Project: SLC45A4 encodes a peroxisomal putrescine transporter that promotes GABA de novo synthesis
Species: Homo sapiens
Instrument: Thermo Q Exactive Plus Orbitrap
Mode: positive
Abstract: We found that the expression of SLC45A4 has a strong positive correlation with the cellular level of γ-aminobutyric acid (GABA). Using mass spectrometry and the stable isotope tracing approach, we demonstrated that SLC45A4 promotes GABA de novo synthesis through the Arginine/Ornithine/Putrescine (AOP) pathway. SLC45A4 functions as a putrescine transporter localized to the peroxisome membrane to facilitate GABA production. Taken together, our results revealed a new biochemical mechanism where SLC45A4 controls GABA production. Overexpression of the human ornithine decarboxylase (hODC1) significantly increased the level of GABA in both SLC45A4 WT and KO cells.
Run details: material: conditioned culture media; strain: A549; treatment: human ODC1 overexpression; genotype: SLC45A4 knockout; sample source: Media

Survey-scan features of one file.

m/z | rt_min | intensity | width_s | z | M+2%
262.907 | 11.34 | 5.2e4 | 21 | - | -
481.317 | 11.34 | 4.6e4 | 10 | - | -
245.099 | 11.34 | 4.0e4 | 17 | - | -
194.147 | 11.34 | 5.3e4 | 519 | - | -
310.222 | 11.34 | 4.1e4 | 32 | - | -
124.097 | 11.38 | 4.1e4 | 24 | - | -
650.395 | 11.38 | 4.0e4 | 5 | - | -
247.227 | 11.41 | 4.3e4 | 47 | - | -
112.076 | 11.41 | 4.0e4 | 52 | - | -
262.907 | 11.42 | 4.0e4 | 4 | - | -
169.095 | 11.49 | 9.6e4 | 24 | - | -
191.077 | 11.50 | 8.3e4 | 31 | - | -
91.114 | 11.52 | 5.4e4 | 52 | - | -
481.317 | 11.52 | 4.9e4 | 24 | - | -
298.150 | 11.52 | 4.3e4 | 26 | - | -
203.092 | 11.54 | 4.3e4 | 6 | - | -
584.356 | 11.57 | 4.2e4 | 15 | - | -
185.165 | 11.61 | 4.0e4 | 19 | - | -
153.103 | 11.61 | 4.5e4 | 27 | - | -
99.092 | 11.62 | 1.1e5 | 34 | - | -
128.071 | 11.66 | 1.1e5 | 55 | - | -
328.212 | 11.66 | 4.1e4 | 28 | - | -
222.149 | 11.74 | 4.1e4 | 6 | - | -
385.210 | 11.79 | 4.2e4 | 11 | - | -
370.244 | 11.82 | 4.0e4 | 12 | - | -
197.968 | 11.85 | 5.7e4 | 268 | - | -
181.170 | 11.88 | 8.3e4 | 289 | - | -
184.073 | 12.00 | 1.4e5 | 45 | - | -
503.330 | 12.01 | 4.1e4 | 5 | - | -
338.108 | 12.08 | 4.7e4 | 55 | - | -
241.050 | 12.08 | 4.5e4 | 15 | - | -
337.899 | 12.09 | 6.2e4 | 40 | - | -
163.983 | 12.13 | 4.0e4 | 51 | - | -
214.984 | 12.17 | 4.1e4 | 45 | - | -
366.139 | 12.19 | 4.4e4 | 132 | - | -
269.016 | 12.20 | 1.2e5 | 265 | - | -
404.249 | 12.23 | 4.0e4 | 3 | - | -
247.227 | 12.24 | 4.0e4 | 59 | - | -
208.935 | 12.25 | 4.2e4 | 44 | - | -
153.103 | 12.27 | 4.1e4 | 22 | - | -
328.212 | 12.38 | 4.0e4 | 29 | - | -
503.330 | 12.44 | 4.6e4 | 33 | - | -
160.062 | 12.45 | 4.3e4 | 92 | - | -
473.302 | 12.48 | 4.2e4 | 8 | - | -
120.102 | 12.48 | 5.5e4 | 248 | - | -
584.356 | 12.51 | 4.8e4 | 33 | - | -
564.359 | 12.51 | 5.4e4 | 51 | - | -
540.330 | 12.51 | 4.8e4 | 21 | - | -
132.066 | 12.54 | 4.0e4 | 5 | - | -
158.922 | 12.56 | 4.0e4 | 27 | - | -
258.103 | 12.56 | 4.0e4 | 18 | - | -
650.396 | 12.59 | 4.5e4 | 42 | - | -
460.276 | 12.59 | 5.4e4 | 118 | - | -
174.149 | 12.59 | 4.0e4 | 96 | - | -
113.054 | 12.60 | 4.3e4 | 59 | - | -
156.949 | 12.63 | 7.2e4 | 121 | - | -
628.383 | 12.66 | 4.2e4 | 24 | - | -
231.084 | 12.67 | 7.8e4 | 142 | - | -
233.100 | 12.67 | 7.2e4 | 193 | - | -
177.038 | 12.67 | 5.6e4 | 121 | - | -
117.030 | 12.67 | 4.5e4 | 48 | - | -
245.099 | 12.67 | 4.3e4 | 78 | - | -
173.078 | 12.68 | 1.9e5 | 199 | - | -
134.118 | 12.68 | 4.7e4 | 122 | - | -
112.076 | 12.68 | 4.1e4 | 9 | - | -
473.301 | 12.73 | 4.5e4 | 4 | - | -
162.907 | 12.78 | 2.3e5 | 134 | - | -
203.934 | 12.78 | 5.1e4 | 116 | - | -
184.889 | 12.79 | 6.9e4 | 54 | - | -
205.033 | 12.80 | 5.0e4 | 141 | - | -
262.982 | 12.81 | 5.0e4 | 45 | - | -
176.139 | 12.82 | 1.9e5 | 176 | - | -
150.113 | 12.83 | 4.2e4 | 56 | - | -
222.055 | 12.83 | 4.7e4 | 45 | - | -
200.005 | 12.85 | 5.1e4 | 90 | - | -
166.052 | 12.86 | 5.0e4 | 27 | - | -
244.166 | 12.89 | 4.7e4 | 45 | - | -
227.175 | 12.89 | 4.0e4 | 7 | - | -
202.994 | 12.91 | 4.0e4 | 22 | - | -
146.165 | 12.93 | 9.0e4 | 39 | - | -
203.223 | 12.93 | 5.3e4 | 26 | - | -
157.083 | 12.93 | 4.7e4 | 49 | - | -
280.954 | 12.93 | 4.6e4 | 12 | - | -
175.001 | 12.93 | 8.4e4 | 37 | - | -
222.005 | 12.93 | 7.8e4 | 61 | - | -
241.050 | 12.93 | 7.0e4 | 41 | - | -
105.043 | 12.93 | 4.6e4 | 131 | - | -
650.395 | 12.93 | 4.4e4 | 13 | - | -
248.170 | 12.93 | 4.3e4 | 58 | - | -
111.017 | 12.93 | 4.1e4 | 57 | - | -
206.028 | 12.93 | 4.1e4 | 22 | - | -
206.129 | 12.95 | 4.5e4 | 106 | - | -
473.301 | 12.95 | 4.1e4 | 5 | - | -
187.058 | 12.95 | 1.8e5 | 274 | - | -
184.046 | 12.95 | 5.4e4 | 29 | - | -
503.330 | 12.95 | 4.2e4 | 6 | - | -
247.004 | 12.97 | 5.5e4 | 37 | - | -
206.078 | 12.97 | 4.0e4 | 12 | - | -
133.983 | 12.97 | 4.0e4 | 33 | - | -
200.023 | 12.98 | 1.0e5 | 46 | - | -
183.113 | 12.98 | 4.3e4 | 11 | - | -
540.330 | 12.99 | 4.2e4 | 2 | - | -
167.049 | 13.00 | 6.4e4 | 44 | - | -
186.995 | 13.01 | 5.9e4 | 62 | - | -
342.176 | 13.01 | 4.6e4 | 9 | - | -
182.139 | 13.01 | 4.1e4 | 36 | - | -
258.103 | 13.01 | 4.0e4 | 16 | - | -
173.129 | 13.02 | 4.7e4 | 143 | - | -
207.123 | 13.05 | 4.0e4 | 18 | - | -
87.067 | 13.08 | 8.1e4 | 66 | - | -
240.108 | 13.08 | 4.3e4 | 12 | - | -
302.196 | 13.09 | 4.0e4 | 14 | - | -
89.054 | 13.11 | 8.9e4 | 358 | - | -
158.067 | 13.11 | 4.9e4 | 81 | - | -
201.037 | 13.11 | 4.3e4 | 14 | - | -
200.989 | 13.13 | 6.1e4 | 19 | - | -
140.057 | 13.13 | 4.5e4 | 2 | - | -
503.330 | 13.13 | 4.4e4 | 10 | - | -
103.039 | 13.13 | 4.7e4 | 123 | - | -
215.053 | 13.13 | 4.2e4 | 11 | - | -
370.244 | 13.13 | 4.1e4 | 15 | - | -
117.066 | 13.14 | 5.0e4 | 169 | - | -
158.922 | 13.15 | 4.1e4 | 30 | - | -
116.046 | 13.16 | 1.4e5 | 140 | - | -
183.113 | 13.17 | 4.3e4 | 8 | - | -
150.113 | 13.17 | 4.1e4 | 5 | - | -
206.102 | 13.18 | 4.4e4 | 15 | - | -
114.067 | 13.19 | 4.6e4 | 172 | - | -
153.091 | 13.20 | 4.4e4 | 10 | - | -
209.078 | 13.20 | 4.1e4 | 10 | - | -
262.907 | 13.21 | 5.6e4 | 122 | - | -
221.139 | 13.22 | 9.5e4 | 454 | - | -
392.264 | 13.23 | 8.7e4 | 76 | - | -
247.227 | 13.23 | 5.0e4 | 157 | - | -
262.888 | 13.23 | 4.6e4 | 7 | - | -
162.112 | 13.23 | 4.2e4 | 10 | - | -
162.076 | 13.24 | 1.2e5 | 56 | - | -
158.056 | 13.24 | 5.1e4 | 47 | - | -
372.259 | 13.25 | 4.6e4 | 30 | - | -
148.060 | 13.26 | 7.1e4 | 22 | - | -
131.056 | 13.26 | 4.7e4 | 83 | - | -
257.933 | 13.27 | 1.1e5 | 14 | - | -
150.113 | 13.27 | 4.1e4 | 11 | - | -
150.076 | 13.28 | 4.4e4 | 19 | - | -
194.139 | 13.31 | 4.0e4 | 4 | - | -
230.248 | 13.32 | 5.6e4 | 445 | - | -
84.045 | 13.32 | 4.3e4 | 57 | - | -
134.967 | 13.35 | 1.1e5 | 182 | - | -
228.123 | 13.37 | 4.3e4 | 32 | - | -
282.118 | 13.37 | 5.1e4 | 396 | - | -
197.128 | 13.37 | 4.2e4 | 182 | - | -
164.921 | 13.38 | 4.1e4 | 16 | - | -
132.066 | 13.39 | 4.6e4 | 60 | - | -
158.922 | 13.39 | 4.1e4 | 59 | - | -
198.113 | 13.40 | 4.6e4 | 130 | - | -
153.103 | 13.40 | 4.6e4 | 40 | - | -
142.939 | 13.40 | 1.1e5 | 27 | - | -
250.058 | 13.41 | 4.4e4 | 21 | - | -
564.359 | 13.41 | 4.1e4 | 8 | - | -
174.149 | 13.42 | 4.7e4 | 156 | - | -
240.131 | 13.43 | 5.2e4 | 151 | - | -
344.207 | 13.43 | 4.2e4 | 32 | - | -
146.092 | 13.43 | 4.9e4 | 70 | - | -
131.082 | 13.44 | 4.2e4 | 113 | - | -
154.123 | 13.46 | 4.7e4 | 144 | - | -
278.211 | 13.46 | 4.6e4 | 134 | - | -
203.934 | 13.46 | 4.6e4 | 28 | - | -
256.263 | 13.46 | 4.6e4 | 48 | - | -
179.118 | 13.46 | 4.5e4 | 89 | - | -
95.086 | 13.46 | 4.4e4 | 14 | - | -
451.288 | 13.46 | 4.0e4 | 2 | - | -
84.056 | 13.46 | 4.3e4 | 19 | - | -
252.189 | 13.47 | 4.1e4 | 61 | - | -
175.108 | 13.48 | 4.5e4 | 98 | - | -
503.330 | 13.48 | 4.3e4 | 5 | - | -
150.076 | 13.48 | 4.2e4 | 65 | - | -
302.269 | 13.48 | 4.1e4 | 15 | - | -
209.078 | 13.51 | 4.2e4 | 35 | - | -
184.889 | 13.56 | 4.4e4 | 22 | - | -
227.175 | 13.58 | 4.3e4 | 90 | - | -
227.128 | 13.58 | 4.8e4 | 129 | - | -
202.084 | 13.59 | 2.4e5 | 646 | - | -
243.064 | 13.59 | 4.2e4 | 48 | - | -
151.087 | 13.60 | 4.3e4 | 18 | - | -
213.160 | 13.61 | 4.4e4 | 159 | - | -
326.196 | 13.61 | 4.1e4 | 14 | - | -
227.212 | 13.62 | 4.5e4 | 20 | - | -
328.145 | 13.64 | 4.4e4 | 7 | - | -
184.097 | 13.64 | 4.3e4 | 4 | - | -
179.128 | 13.64 | 4.1e4 | 4 | - | -
372.259 | 13.65 | 4.3e4 | 32 | - | -
266.160 | 13.65 | 4.0e4 | 71 | - | -
113.054 | 13.67 | 4.4e4 | 27 | - | -
226.034 | 13.67 | 7.6e4 | 146 | - | -
115.095 | 13.67 | 4.5e4 | 93 | - | -
222.149 | 13.70 | 4.6e4 | 35 | - | -
183.113 | 13.70 | 4.3e4 | 36 | - | -
503.330 | 13.70 | 4.0e4 | 7 | - | -
157.050 | 13.71 | 4.4e4 | 136 | - | -
185.117 | 13.71 | 4.0e4 | 6 | - | -
244.227 | 13.74 | 4.4e4 | 66 | - | -
153.091 | 13.74 | 4.3e4 | 31 | - | -
89.048 | 13.75 | 4.9e4 | 147 | - | -
326.196 | 13.75 | 4.0e4 | 3 | - | -
370.244 | 13.75 | 4.0e4 | 5 | - | -
264.253 | 13.78 | 5.4e4 | 256 | - | -
344.207 | 13.78 | 4.1e4 | 32 | - | -
193.002 | 13.80 | 8.0e4 | 161 | - | -
131.056 | 13.83 | 4.4e4 | 5 | - | -
112.112 | 13.83 | 4.3e4 | 100 | - | -
208.935 | 13.84 | 5.4e4 | 131 | - | -
564.359 | 13.84 | 4.4e4 | 86 | - | -
296.100 | 13.85 | 6.1e4 | 140 | - | -
259.115 | 13.85 | 4.9e4 | 123 | - | -
158.067 | 13.85 | 4.7e4 | 22 | - | -
198.185 | 13.85 | 4.5e4 | 99 | - | -
95.086 | 13.85 | 4.0e4 | 4 | - | -
143.082 | 13.86 | 4.3e4 | 200 | - | -
222.149 | 13.89 | 4.3e4 | 85 | - | -
503.330 | 13.89 | 4.8e4 | 12 | - | -
178.986 | 13.93 | 4.5e4 | 36 | - | -
143.118 | 13.94 | 6.9e4 | 164 | - | -
230.139 | 13.94 | 4.6e4 | 356 | - | -
131.056 | 13.94 | 4.4e4 | 8 | - | -
153.103 | 13.94 | 4.2e4 | 30 | - | -
584.356 | 13.94 | 4.0e4 | 3 | - | -
184.118 | 14.03 | 4.2e4 | 48 | - | -
166.098 | 14.03 | 4.1e4 | 139 | - | -
414.270 | 14.03 | 4.0e4 | 2 | - | -
372.259 | 14.04 | 4.0e4 | 15 | - | -
157.170 | 14.09 | 4.1e4 | 34 | - | -
160.062 | 14.10 | 4.9e4 | 134 | - | -
206.129 | 14.10 | 4.1e4 | 122 | - | -
131.056 | 14.15 | 4.1e4 | 12 | - | -
181.134 | 14.20 | 4.2e4 | 96 | - | -
232.023 | 14.21 | 6.3e4 | 274 | - | -
268.175 | 14.22 | 4.3e4 | 8 | - | -
327.201 | 14.24 | 4.0e4 | 5 | - | -
606.369 | 14.27 | 5.8e4 | 155 | - | -
151.087 | 14.27 | 4.2e4 | 34 | - | -
178.134 | 14.28 | 4.5e4 | 88 | - | -
372.259 | 14.40 | 4.5e4 | 25 | - | -
335.181 | 14.43 | 4.3e4 | 73 | - | -
153.103 | 14.44 | 4.4e4 | 16 | - | -
158.922 | 14.45 | 3.9e4 | 12 | - | -
371.252 | 14.46 | 5.1e4 | 4 | - | -
194.139 | 14.54 | 4.0e4 | 8 | - | -
503.330 | 14.60 | 4.4e4 | 48 | - | -
200.989 | 14.62 | 4.2e4 | 49 | - | -
105.043 | 14.73 | 4.0e4 | 96 | - | -
150.113 | 14.74 | 4.0e4 | 30 | - | -
233.100 | 14.79 | 5.6e4 | 119 | - | -
185.165 | 14.80 | 4.1e4 | 48 | - | -
153.103 | 14.82 | 4.0e4 | 22 | - | -
393.298 | 14.91 | 4.9e4 | 114 | - | -
252.189 | 14.91 | 4.6e4 | 84 | - | -
433.284 | 14.96 | 4.0e4 | 21 | - | -
274.274 | 14.96 | 5.0e4 | 141 | - | -
214.984 | 14.97 | 5.1e4 | 136 | - | -
203.934 | 14.97 | 5.0e4 | 78 | - | -
244.227 | 15.07 | 4.2e4 | 36 | - | -
227.175 | 15.07 | 4.0e4 | 38 | - | -
228.150 | 15.15 | 4.0e4 | 5 | - | -
184.889 | 15.20 | 6.1e4 | 113 | - | -
240.884 | 15.22 | 4.1e4 | 59 | - | -
153.103 | 15.22 | 4.5e4 | 18 | - | -
197.090 | 15.29 | 7.0e4 | 126 | - | -
177.038 | 15.30 | 4.7e4 | 91 | - | -
182.139 | 15.31 | 4.2e4 | 100 | - | -
205.033 | 15.34 | 4.4e4 | 109 | - | -
189.073 | 15.34 | 2.0e5 | 348 | - | -
219.110 | 15.35 | 7.0e4 | 100 | - | -
650.396 | 15.37 | 4.3e4 | 16 | - | -
371.252 | 15.37 | 4.2e4 | 10 | - | -
168.946 | 15.37 | 4.6e4 | 17 | - | -
335.181 | 15.40 | 4.1e4 | 14 | - | -
259.115 | 15.41 | 4.7e4 | 73 | - | -
584.356 | 15.42 | 4.1e4 | 14 | - | -
370.244 | 15.44 | 4.1e4 | 105 | - | -
119.086 | 15.45 | 6.3e4 | 385 | - | -
104.993 | 15.48 | 1.7e5 | 136 | - | -
178.123 | 15.49 | 1.7e5 | 147 | - | -
281.048 | 15.49 | 8.3e4 | 16 | - | -
186.995 | 15.49 | 6.7e4 | 89 | - | -
363.213 | 15.49 | 4.1e4 | 9 | - | -
144.928 | 15.53 | 8.8e4 | 94 | - | -
420.279 | 15.53 | 5.0e4 | 101 | - | -
116.090 | 15.54 | 8.2e4 | 116 | - | -
262.907 | 15.54 | 4.8e4 | 17 | - | -
724.469 | 15.54 | 4.0e4 | 10 | - | -
139.012 | 15.58 | 4.1e4 | 8 | - | -
280.954 | 15.59 | 4.5e4 | 30 | - | -
328.197 | 15.60 | 1.9e5 | 156 | - | -
262.982 | 15.60 | 6.1e4 | 28 | - | -
166.055 | 15.60 | 4.7e4 | 17 | - | -
176.139 | 15.61 | 2.9e5 | 28 | - | -
419.275 | 15.61 | 2.4e5 | 34 | - | -
104.107 | 15.61 | 1.1e5 | 126 | - | -
416.249 | 15.61 | 1.1e5 | 111 | - | -
460.276 | 15.61 | 7.3e4 | 48 | - | -
368.254 | 15.61 | 5.0e4 | 22 | - | -
451.288 | 15.61 | 5.0e4 | 21 | - | -
358.207 | 15.61 | 1.4e5 | 35 | - | -
206.028 | 15.61 | 1.2e5 | 20 | - | -
252.171 | 15.61 | 8.9e4 | 36 | - | -
222.005 | 15.61 | 8.5e4 | 27 | - | -
103.039 | 15.61 | 6.4e4 | 151 | - | -
371.252 | 15.61 | 5.7e4 | 14 | - | -
200.989 | 15.61 | 5.1e4 | 33 | - | -
342.176 | 15.61 | 4.6e4 | 27 | - | -
200.005 | 15.61 | 4.4e4 | 44 | - | -
335.181 | 15.61 | 4.2e4 | 8 | - | -
261.131 | 15.61 | 4.2e4 | 23 | - | -
180.978 | 15.61 | 4.2e4 | 13 | - | -
225.072 | 15.62 | 1.6e5 | 19 | - | -
140.002 | 15.62 | 1.2e5 | 26 | - | -
429.275 | 15.62 | 5.2e4 | 26 | - | -
230.139 | 15.62 | 4.8e4 | 45 | - | -
329.007 | 15.62 | 4.7e4 | 12 | - | -
504.302 | 15.62 | 4.3e4 | 31 | - | -
205.033 | 15.62 | 4.2e4 | 4 | - | -
200.023 | 15.62 | 1.3e5 | 21 | - | -
284.134 | 15.62 | 4.3e4 | 12 | - | -
247.004 | 15.63 | 1.4e5 | 22 | - | -
175.001 | 15.63 | 9.9e4 | 26 | - | -
183.062 | 15.63 | 8.5e4 | 22 | - | -
134.118 | 15.63 | 5.2e4 | 75 | - | -
473.301 | 15.63 | 4.4e4 | 25 | - | -
259.115 | 15.63 | 4.2e4 | 16 | - | -
146.165 | 15.64 | 1.1e5 | 12 | - | -
124.024 | 15.64 | 6.5e4 | 21 | - | -
205.107 | 15.64 | 5.0e4 | 59 | - | -
119.086 | 15.64 | 6.6e4 | 5 | - | -
446.260 | 15.64 | 4.6e4 | 31 | - | -
114.055 | 15.65 | 4.0e4 | 2 | - | -
184.046 | 15.65 | 1.6e5 | 19 | - | -
203.223 | 15.65 | 6.6e4 | 11 | - | -
220.044 | 15.65 | 4.0e4 | 3 | - | -
206.078 | 15.66 | 7.2e4 | 27 | - | -
75.100 | 15.67 | 7.3e4 | 205 | - | -
245.100 | 15.67 | 4.3e4 | 21 | - | -
253.128 | 15.68 | 1.4e5 | 75 | - | -
685.282 | 15.68 | 1.1e5 | 13 | - | -
345.231 | 15.68 | 8.9e4 | 327 | - | -
99.045 | 15.68 | 8.4e4 | 156 | - | -
244.166 | 15.68 | 7.4e4 | 36 | - | -
241.050 | 15.68 | 7.2e4 | 22 | - | -
241.105 | 15.68 | 5.1e4 | 35 | - | -
111.017 | 15.68 | 4.2e4 | 26 | - | -
187.144 | 15.68 | 4.1e4 | 22 | - | -
224.018 | 15.68 | 4.0e4 | 13 | - | -
207.123 | 15.68 | 4.0e4 | 19 | - | -
314.181 | 15.68 | 2.4e5 | 111 | - | -
402.234 | 15.68 | 8.6e4 | 54 | - | -
103.132 | 15.68 | 5.6e4 | 336 | - | -
115.062 | 15.68 | 5.2e4 | 22 | - | -
174.149 | 15.68 | 4.4e4 | 2 | - | -
226.129 | 15.69 | 2.3e5 | 163 | - | -
342.212 | 15.69 | 7.3e4 | 163 | - | -
145.097 | 15.69 | 6.4e4 | 342 | - | -
119.082 | 15.69 | 5.3e4 | 61 | - | -
207.086 | 15.69 | 5.1e4 | 130 | - | -
407.262 | 15.69 | 4.6e4 | 11 | - | -
281.159 | 15.69 | 4.6e4 | 27 | - | -
90.092 | 15.69 | 1.4e5 | 366 | - | -
152.071 | 15.69 | 1.1e5 | 166 | - | -
386.239 | 15.69 | 6.9e4 | 160 | - | -
222.113 | 15.69 | 6.0e4 | 392 | - | -
157.170 | 15.69 | 4.6e4 | 89 | - | -
218.139 | 15.69 | 4.2e4 | 14 | - | -
165.076 | 15.70 | 1.4e5 | 141 | - | -
175.119 | 15.70 | 9.7e4 | 35 | - | -
211.095 | 15.70 | 4.8e4 | 8 | - | -
141.102 | 15.70 | 4.6e4 | 498 | - | -
141.114 | 15.71 | 8.6e4 | 191 | - | -
372.223 | 15.71 | 1.5e5 | 156 | - | -
191.091 | 15.71 | 5.3e4 | 416 | - | -
268.176 | 15.71 | 5.0e4 | 14 | - | -
162.113 | 15.71 | 4.8e4 | 31 | - | -
386.202 | 15.71 | 4.1e4 | 3 | - | -
235.118 | 15.72 | 1.7e5 | 148 | - | -
298.186 | 15.72 | 1.0e5 | 606 | - | -
430.265 | 15.72 | 7.2e4 | 146 | - | -
344.146 | 15.72 | 6.0e4 | 4 | - | -
240.108 | 15.72 | 5.7e4 | 39 | - | -
243.983 | 15.72 | 4.6e4 | 19 | - | -
150.113 | 15.72 | 4.5e4 | 60 | - | -
126.055 | 15.72 | 4.4e4 | 7 | - | -
182.102 | 15.72 | 2.6e5 | 146 | - | -
121.040 | 15.72 | 7.8e4 | 151 | - | -
298.150 | 15.72 | 6.7e4 | 151 | - | -
204.123 | 15.72 | 5.6e4 | 155 | - | -
138.055 | 15.73 | 9.0e4 | 589 | - | -
173.129 | 15.73 | 5.2e4 | 133 | - | -
234.170 | 15.74 | 1.2e5 | 65 | - | -
203.053 | 15.74 | 4.7e4 | 21 | - | -
161.092 | 15.74 | 4.4e4 | 11 | - | -
171.113 | 15.74 | 4.2e4 | 14 | - | -
267.144 | 15.74 | 6.9e4 | 191 | - | -
131.082 | 15.74 | 5.3e4 | 218 | - | -
